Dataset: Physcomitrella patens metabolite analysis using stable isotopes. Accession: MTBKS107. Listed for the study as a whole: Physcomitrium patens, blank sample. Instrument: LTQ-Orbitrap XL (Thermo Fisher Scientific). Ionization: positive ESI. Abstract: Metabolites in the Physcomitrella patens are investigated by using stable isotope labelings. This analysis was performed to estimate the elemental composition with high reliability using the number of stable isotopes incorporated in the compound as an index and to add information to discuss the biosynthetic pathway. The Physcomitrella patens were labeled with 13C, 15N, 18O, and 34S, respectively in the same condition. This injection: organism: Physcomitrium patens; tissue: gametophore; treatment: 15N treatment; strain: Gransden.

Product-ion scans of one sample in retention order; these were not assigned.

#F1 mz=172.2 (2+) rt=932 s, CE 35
mass/charge,I(rel)
59.0,273
60.1,338
61.1,184
142.1,123
213.4,56
240.2,58
241.3,109
254.3,284
255.2,999
256.3,105
269.3,58
282.3,96
283.3,320
284.2,60

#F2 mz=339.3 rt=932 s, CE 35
mass/charge,I(rel)
210.2,472
252.4,70
280.3,999

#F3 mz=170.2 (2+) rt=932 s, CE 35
mass/charge,I(rel)
58.1,210
59.1,295
60.1,176
140.6,110
210.2,43
238.2,106
252.3,999
253.4,203
266.3,72
280.4,356
281.3,110

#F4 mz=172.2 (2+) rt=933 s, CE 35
mass/charge,I(rel)
58.1,55
59.0,333
60.0,406
61.1,213
141.5,55
142.2,93
241.2,114
252.2,41
253.2,220
254.3,332
255.3,999
256.3,84
269.4,62
281.3,84
282.4,122
283.3,281
284.2,78
285.4,50

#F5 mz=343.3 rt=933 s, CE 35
mass/charge,I(rel)
213.2,490
255.3,79
283.2,999

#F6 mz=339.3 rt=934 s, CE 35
mass/charge,I(rel)
210.2,483
252.2,74
280.3,999

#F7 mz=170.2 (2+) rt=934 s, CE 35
mass/charge,I(rel)
58.1,210
59.1,286
60.1,180
140.6,86
238.2,129
252.3,999
253.3,169
266.2,72
280.3,361
281.3,93

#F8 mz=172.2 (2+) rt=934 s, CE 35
mass/charge,I(rel)
58.0,60
59.1,433
60.0,525
61.1,284
87.2,42
141.5,106
142.3,94
241.3,143
252.2,75
253.3,299
254.4,406
255.2,999
256.2,155
269.5,61
282.4,159
283.3,309
284.3,66

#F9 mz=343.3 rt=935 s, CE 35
mass/charge,I(rel)
213.3,469
255.3,77
283.3,999

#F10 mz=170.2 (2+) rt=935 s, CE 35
mass/charge,I(rel)
58.0,232
59.1,327
60.1,211
140.7,103
238.2,106
252.2,999
253.2,166
266.3,96
280.4,395
281.3,100

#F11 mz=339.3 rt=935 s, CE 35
mass/charge,I(rel)
210.2,478
252.4,79
280.3,999

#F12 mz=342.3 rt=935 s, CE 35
mass/charge,I(rel)
211.4,90
212.2,500
213.2,158
254.3,87
281.5,210
282.3,999
283.2,307

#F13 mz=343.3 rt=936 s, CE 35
mass/charge,I(rel)
212.2,146
213.2,533
214.3,57
255.3,80
282.2,258
283.3,999
284.3,134

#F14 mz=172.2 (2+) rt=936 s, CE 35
mass/charge,I(rel)
59.0,323
60.1,398
61.1,210
142.1,139
241.3,79
254.2,242
255.2,999
256.3,108
269.3,111
282.4,117
283.3,356
284.3,51

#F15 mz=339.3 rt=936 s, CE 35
mass/charge,I(rel)
210.2,458
252.3,76
280.3,999

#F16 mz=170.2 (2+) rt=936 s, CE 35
mass/charge,I(rel)
58.1,201
59.0,284
60.0,183
140.8,109
182.2,40
210.2,40
238.2,136
252.3,999
253.3,188
266.3,79
280.3,311
281.3,90

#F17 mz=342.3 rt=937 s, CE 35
mass/charge,I(rel)
211.2,59
212.2,513
213.3,138
254.3,73
281.5,165
282.3,999
283.3,278

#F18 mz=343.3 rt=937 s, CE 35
mass/charge,I(rel)
212.2,114
213.2,541
214.3,54
255.3,85
282.4,333
283.3,999
284.3,153

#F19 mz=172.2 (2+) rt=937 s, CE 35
mass/charge,I(rel)
59.1,262
60.0,357
61.1,201
141.9,109
213.3,42
241.3,127
254.2,250
255.2,999
256.3,85
269.2,89
282.4,97
283.3,325
284.3,72
285.3,43

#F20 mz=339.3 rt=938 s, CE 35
mass/charge,I(rel)
210.2,427
252.3,75
280.2,999

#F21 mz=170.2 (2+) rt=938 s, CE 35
mass/charge,I(rel)
58.0,225
59.0,295
60.1,201
140.6,106
238.3,152
252.2,999
253.3,212
266.2,94
280.3,334
281.3,84

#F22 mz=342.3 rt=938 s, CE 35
mass/charge,I(rel)
211.4,91
212.2,492
213.3,149
254.3,66
281.4,208
282.3,999
283.3,292

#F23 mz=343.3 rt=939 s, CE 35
mass/charge,I(rel)
212.3,139
213.2,515
214.3,58
255.3,82
282.4,380
283.3,999
284.3,151

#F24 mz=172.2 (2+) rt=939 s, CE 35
mass/charge,I(rel)
59.0,287
60.1,357
61.0,184
142.1,135
213.3,49
240.3,88
241.3,291
254.2,230
255.3,999
256.3,95
269.3,66
282.3,95
283.3,347
284.3,72

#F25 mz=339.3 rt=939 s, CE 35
mass/charge,I(rel)
210.2,416
252.3,61
280.3,999

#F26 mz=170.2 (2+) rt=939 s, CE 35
mass/charge,I(rel)
58.0,259
59.0,379
60.0,200
140.8,137
210.3,54
238.2,346
239.3,57
252.2,999
253.3,188
266.2,76
280.3,344
281.2,89

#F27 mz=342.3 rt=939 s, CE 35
mass/charge,I(rel)
211.3,59
212.2,411
213.2,116
254.3,75
281.4,122
282.3,999
283.3,264

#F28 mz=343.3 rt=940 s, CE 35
mass/charge,I(rel)
212.2,85
213.2,333
255.3,64
282.3,227
283.3,999
284.3,124

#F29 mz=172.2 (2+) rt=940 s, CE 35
mass/charge,I(rel)
59.0,413
60.1,502
61.1,198
142.2,158
240.2,171
241.2,839
242.3,79
254.3,290
255.2,999
256.3,114
269.3,103
282.2,82
283.3,344
284.3,78
285.4,45

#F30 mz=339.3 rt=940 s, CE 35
mass/charge,I(rel)
210.2,314
252.3,53
280.3,999

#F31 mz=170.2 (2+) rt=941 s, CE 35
mass/charge,I(rel)
58.1,360
59.0,451
60.0,196
140.6,81
210.2,41
238.2,965
239.3,178
252.3,999
253.3,148
266.2,59
280.3,359
281.3,81
282.3,47

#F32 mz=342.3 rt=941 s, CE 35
mass/charge,I(rel)
211.4,51
212.2,280
213.2,83
254.3,56
281.5,176
282.3,999
283.4,293

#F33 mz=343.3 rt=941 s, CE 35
mass/charge,I(rel)
212.2,76
213.2,225
282.2,243
283.3,999
284.3,134

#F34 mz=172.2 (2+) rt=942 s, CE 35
mass/charge,I(rel)
59.1,305
60.1,399
61.1,107
142.1,106
240.2,249
241.3,999
242.3,70
254.4,138
255.3,496
283.3,189

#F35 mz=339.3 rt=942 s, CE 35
mass/charge,I(rel)
210.2,224
280.3,999

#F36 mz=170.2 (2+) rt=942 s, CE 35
mass/charge,I(rel)
58.0,229
59.1,379
60.1,111
140.7,67
238.2,999
239.3,181
252.2,508
253.4,85
266.2,47
280.3,143
281.3,47

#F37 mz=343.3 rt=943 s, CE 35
mass/charge,I(rel)
212.2,45
213.2,182
282.4,337
283.3,999
284.3,154

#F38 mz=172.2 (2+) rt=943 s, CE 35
mass/charge,I(rel)
59.0,294
60.1,340
61.0,95
142.2,55
240.3,206
241.2,999
242.3,98
254.5,107
255.3,288
256.3,44
283.3,129

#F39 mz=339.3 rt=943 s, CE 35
mass/charge,I(rel)
210.2,158
280.2,999

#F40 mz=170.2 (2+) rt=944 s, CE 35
mass/charge,I(rel)
58.0,230
59.1,312
60.1,94
140.8,52
238.2,999
239.3,185
252.2,340
253.3,59
280.3,162

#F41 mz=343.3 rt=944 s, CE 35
mass/charge,I(rel)
212.2,41
213.2,130
282.4,334
283.3,999
284.4,141

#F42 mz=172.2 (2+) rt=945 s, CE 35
mass/charge,I(rel)
59.0,240
60.1,305
61.0,50
240.2,205
241.2,999
242.3,78
254.4,65
255.3,192
283.4,62

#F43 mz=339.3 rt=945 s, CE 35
mass/charge,I(rel)
210.2,112
280.3,999

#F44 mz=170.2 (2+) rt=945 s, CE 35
mass/charge,I(rel)
58.1,208
59.0,265
60.1,56
238.3,999
239.2,160
252.2,210
253.4,54
280.3,76

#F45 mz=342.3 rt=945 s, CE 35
mass/charge,I(rel)
212.2,102
281.5,207
282.3,999
283.3,273

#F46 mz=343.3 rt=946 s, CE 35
mass/charge,I(rel)
213.3,73
282.3,213
283.3,999
284.3,114

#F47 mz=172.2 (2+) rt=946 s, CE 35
mass/charge,I(rel)
59.1,244
60.0,293
240.2,232
241.2,999
242.3,124
255.3,124
283.3,50

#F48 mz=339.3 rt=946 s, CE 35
mass/charge,I(rel)
210.2,72
280.3,999

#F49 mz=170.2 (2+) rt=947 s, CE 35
mass/charge,I(rel)
58.1,192
59.1,258
238.3,999
239.3,152
252.2,124
280.3,53

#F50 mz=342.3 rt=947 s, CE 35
mass/charge,I(rel)
212.2,72
281.5,121
282.3,999
283.2,310

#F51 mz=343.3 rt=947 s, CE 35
mass/charge,I(rel)
213.2,57
282.3,228
283.3,999
284.3,126
